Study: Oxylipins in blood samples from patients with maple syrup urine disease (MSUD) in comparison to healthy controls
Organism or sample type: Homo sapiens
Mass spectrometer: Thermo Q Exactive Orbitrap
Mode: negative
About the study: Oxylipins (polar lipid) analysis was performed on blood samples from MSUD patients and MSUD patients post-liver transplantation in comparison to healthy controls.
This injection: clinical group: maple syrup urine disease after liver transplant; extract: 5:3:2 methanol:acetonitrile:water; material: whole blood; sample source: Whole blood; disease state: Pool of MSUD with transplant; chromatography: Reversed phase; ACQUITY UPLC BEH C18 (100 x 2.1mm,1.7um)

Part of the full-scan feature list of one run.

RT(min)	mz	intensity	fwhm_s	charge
2.17	234.077	1.5e5	8	-
2.17	453.213	1.4e5	24	-
2.17	446.197	1.1e5	4	-
2.17	269.151	1.0e5	5	-
2.17	227.092	8.1e4	10	-
2.17	653.315	7.1e4	14	-
2.17	241.144	5.8e4	3	-
2.17	245.067	5.6e4	5	-
2.18	160.975	1.6e5	7	-
2.18	423.203	1.2e5	23	-
2.18	319.170	8.6e4	2	-
2.18	165.018	5.6e4	19	-
2.18	238.077	4.7e5	5	2
2.19	541.266	3.0e5	4	1
2.19	381.107	2.4e5	3	-
2.19	560.228	1.5e5	6	1
2.19	627.263	5.5e4	7	-
2.20	500.208	2.4e5	5	1
2.20	426.162	1.2e5	4	2
2.20	581.257	1.0e5	12	-
2.20	578.238	9.9e4	17	-
2.20	135.044	9.8e4	85	-
2.20	399.118	9.7e4	4	-
2.20	155.070	9.4e4	42	-
2.20	363.120	8.5e4	37	-
2.20	375.120	8.5e4	16	-
2.20	524.299	7.4e4	33	-
2.20	670.265	6.6e4	12	-
2.20	301.166	6.3e4	18	-
2.20	472.176	6.2e4	3	-
2.20	678.268	5.6e4	4	-
2.20	377.136	1.6e5	3	-
2.20	610.190	8.3e4	11	2
2.21	387.185	2.5e5	3	1
2.21	630.271	2.0e5	3	1
2.21	588.259	1.5e5	17	-
2.21	335.650	1.5e5	4	2
2.21	583.273	1.1e5	16	-
2.21	606.269	1.0e5	31	-
2.21	451.197	9.8e4	22	-
2.21	694.264	5.8e4	2	-
2.22	502.187	2.6e5	5	1
2.22	672.282	2.4e5	18	1
2.22	329.115	1.8e5	4	-
2.22	626.259	1.8e5	11	-
2.22	425.219	1.7e5	27	1
2.22	448.157	1.6e5	5	2
2.22	490.224	1.5e5	6	-
2.22	704.308	1.3e5	15	1
2.22	572.229	1.1e5	10	-
2.22	149.060	9.9e4	4	-
2.22	634.264	9.7e4	18	-
2.22	427.171	7.3e4	4	-
2.22	490.187	7.0e4	5	-
2.22	550.245	6.6e4	5	-
2.22	179.071	5.8e4	15	-
2.23	590.274	2.5e5	18	-
2.23	574.243	1.5e5	9	-
2.23	138.018	1.4e5	22	-
2.23	299.104	8.3e4	6	-
2.23	411.118	7.8e4	2	-
2.23	606.234	7.3e4	17	-
2.23	221.085	5.7e4	3	-
2.23	397.187	5.5e4	7	-
2.23	273.108	8.8e4	7	-
2.24	462.178	2.5e5	3	1
2.24	214.145	1.4e5	5	-
2.24	444.181	1.3e5	4	-
2.24	434.197	7.3e4	3	-
2.24	275.150	6.7e4	17	-
2.25	539.250	3.6e5	3	1
2.25	580.254	3.3e5	16	-
2.25	239.085	1.5e5	8	-
2.25	436.175	6.1e4	1	-
2.25	495.224	6.1e4	3	-
2.26	257.101	1.2e5	5	-
2.26	241.108	1.0e5	39	-
2.26	246.038	9.1e4	10	-
2.26	268.083	8.9e4	2	-
2.26	225.571	6.7e4	9	-
2.26	449.164	6.0e4	5	-
2.27	674.298	1.9e5	17	-
2.27	179.054	1.9e5	7	-
2.27	287.612	1.5e5	5	-
2.27	554.217	1.5e5	4	-
2.27	458.197	1.3e5	7	-
2.27	381.192	1.0e5	47	-
2.27	213.022	8.5e4	6	-
2.27	506.218	6.6e4	3	-
2.27	526.248	6.4e4	13	-
2.27	335.102	6.2e4	1	-
2.27	381.107	3.0e5	3	-
2.27	435.202	1.8e5	8	-
2.27	155.107	9.9e4	8	-
2.27	262.621	8.7e4	6	-
2.27	492.178	7.3e4	3	-
2.27	604.254	7.2e4	25	-
2.27	371.078	6.9e4	2	-
2.27	591.278	6.9e4	18	-
2.27	403.089	6.7e4	2	-
